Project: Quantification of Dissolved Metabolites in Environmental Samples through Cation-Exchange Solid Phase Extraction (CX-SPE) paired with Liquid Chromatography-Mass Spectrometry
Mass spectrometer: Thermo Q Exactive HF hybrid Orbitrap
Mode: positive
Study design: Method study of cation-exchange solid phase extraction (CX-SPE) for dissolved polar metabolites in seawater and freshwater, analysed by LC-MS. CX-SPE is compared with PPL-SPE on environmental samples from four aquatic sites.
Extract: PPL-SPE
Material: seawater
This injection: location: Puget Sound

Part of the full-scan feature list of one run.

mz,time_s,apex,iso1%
237.133,104,1.8e5,-
232.154,104,1.7e5,-
133.101,104,1.6e5,-
313.176,104,1.4e5,-
330.191,104,1.3e5,-
290.160,105,1.0e6,12
197.117,105,3.0e5,-
179.106,105,2.0e5,-
215.128,105,1.8e5,-
254.160,105,1.8e5,-
151.112,105,1.6e5,-
314.217,105,1.5e5,-
564.359,105,1.4e5,-
276.180,105,1.4e5,-
318.191,106,9.0e5,16
331.186,106,5.2e5,17
194.154,106,3.5e5,16
136.112,106,3.4e5,-
130.123,106,2.6e5,-
260.185,106,2.4e5,-
389.228,106,1.6e5,-
301.176,106,1.5e5,-
270.191,106,1.4e5,-
348.201,106,1.4e5,-
137.096,106,1.3e5,-
91.055,107,1.6e6,8
198.185,107,1.0e6,14
196.170,107,6.9e5,-
73.065,107,5.6e5,-
476.306,107,4.7e5,24
149.117,107,4.2e5,-
304.175,107,4.0e5,14
332.207,107,3.4e5,-
520.333,107,2.7e5,27
276.144,107,2.1e5,-
193.107,107,1.9e5,-
150.091,107,1.4e5,-
207.138,107,1.4e5,-
210.133,107,1.3e5,-
198.128,108,7.9e6,16
231.170,108,3.5e5,-
345.202,108,3.2e5,18
262.165,108,2.8e5,-
109.101,108,2.4e5,-
225.148,108,1.8e5,-
106.065,108,1.4e5,-
181.101,109,2.1e5,-
234.133,109,2.0e5,-
432.280,110,7.8e5,22
122.097,110,7.0e5,10
102.092,110,2.9e5,-
155.107,110,2.3e5,-
158.096,110,1.5e5,-
172.133,110,1.3e5,-
388.254,110,1.2e6,18
156.138,110,5.2e5,-
193.143,110,3.4e5,-
184.170,110,2.5e5,-
490.285,111,1.9e5,-
135.102,112,1.2e6,-
344.228,113,1.8e6,14
108.081,113,3.7e5,-
183.101,113,3.0e5,-
327.201,113,2.6e5,-
144.081,114,2.1e5,-
142.123,116,2.2e5,-
306.154,116,1.5e5,-
446.259,117,3.0e5,21
368.098,117,2.7e5,-
201.112,117,2.1e5,-
300.201,118,2.3e6,13
283.175,118,1.4e6,12
246.170,118,2.4e5,-
218.138,118,1.8e5,-
130.065,119,2.5e5,-
192.159,119,2.0e5,-
94.066,119,1.5e5,-
165.091,122,1.9e5,-
239.149,123,5.0e6,11
367.094,123,4.7e6,-
256.175,123,1.7e6,10
402.233,123,5.9e5,15
284.206,123,2.6e5,-
249.123,123,2.0e5,-
164.107,123,1.4e5,-
138.091,124,3.3e5,-
114.092,128,5.3e6,6
195.123,129,7.4e6,9
212.149,129,8.0e5,9
240.180,129,6.6e5,10
133.086,129,2.4e5,-
177.112,129,1.6e5,-
124.076,130,2.4e5,-
358.207,130,1.1e6,16
160.076,130,2.7e5,-
184.097,130,1.8e5,-
169.086,132,4.8e5,-
204.123,132,4.3e5,-
232.154,132,4.2e5,-
123.081,132,3.2e5,-
187.096,132,3.0e5,-
151.075,132,1.8e5,-
245.149,132,1.6e5,-
239.139,133,2.2e5,-
181.026,133,1.9e5,-
278.160,133,1.9e5,-
285.228,133,3.0e5,-
292.175,133,1.4e5,-
227.175,134,1.2e6,13
203.139,134,5.5e5,-
110.060,134,2.7e5,-
260.149,134,2.3e5,-
237.123,134,2.1e5,-
180.102,134,2.0e5,-
232.118,134,1.9e5,-
264.144,134,1.6e5,-
262.165,134,1.5e5,-
195.113,134,1.5e5,-
243.134,134,1.3e5,-
151.096,135,4.0e6,6
314.181,135,1.9e6,-
166.086,135,1.4e6,-
168.123,135,1.3e6,-
152.071,135,8.9e5,-
190.107,135,6.6e5,-
297.154,135,6.3e5,-
196.154,135,5.6e5,-
155.070,135,4.6e5,-
89.060,135,4.3e5,-
233.149,135,4.1e5,-
228.123,135,4.0e5,-
223.108,135,3.3e5,-
218.139,135,3.0e5,-
130.086,135,2.8e5,-
173.081,135,2.8e5,-
199.108,135,2.7e5,-
242.139,135,2.6e5,-
127.075,135,2.5e5,-
109.065,135,2.5e5,-
132.102,135,2.4e5,-
250.128,135,2.2e5,-
181.097,135,2.1e5,-
281.149,135,2.1e5,-
279.134,135,2.0e5,-
267.134,135,2.0e5,-
293.149,135,1.9e5,-
183.113,135,1.9e5,-
196.097,135,1.9e5,-
200.128,135,1.8e5,-
156.102,135,1.8e5,-
238.107,135,1.8e5,-
309.144,135,1.7e5,-
198.112,135,1.7e5,-
210.112,135,1.6e5,-
291.134,135,1.6e5,-
229.118,135,1.6e5,-
211.108,135,1.5e5,-
138.055,135,1.5e5,-
250.107,135,1.5e5,-
167.081,135,1.5e5,-
295.129,135,1.5e5,-
172.097,135,1.5e5,-
234.134,135,1.5e5,-
225.123,135,1.5e5,-
224.092,135,1.5e5,-
182.081,135,1.4e5,-
120.081,135,1.4e5,-
208.097,135,1.4e5,-
235.108,135,1.4e5,-
370.186,135,1.4e5,-
286.176,135,1.4e5,-
265.118,135,1.3e5,-
169.097,135,1.3e5,-
321.144,135,1.3e5,-
192.102,135,1.3e5,-
197.081,135,1.3e5,-
356.170,135,1.3e5,-
137.060,135,1.3e5,-
209.092,135,1.3e5,-
266.139,135,1.3e5,-
311.160,135,1.3e5,-
328.175,135,1.3e5,-
124.087,136,2.3e6,6
253.128,136,1.7e6,-
270.155,136,1.3e6,-
125.082,136,7.5e5,-
100.076,136,7.3e5,-
298.186,136,4.2e5,-
170.117,136,3.9e5,-
135.096,136,2.5e5,-
188.128,136,2.4e5,-
276.180,136,2.3e5,-
192.096,136,2.3e5,-
186.113,136,1.8e5,-
189.123,136,1.7e5,-
187.108,136,1.6e5,-
260.160,136,1.6e5,-
142.086,136,1.5e5,-
235.118,136,1.3e5,-
171.113,140,2.3e6,8
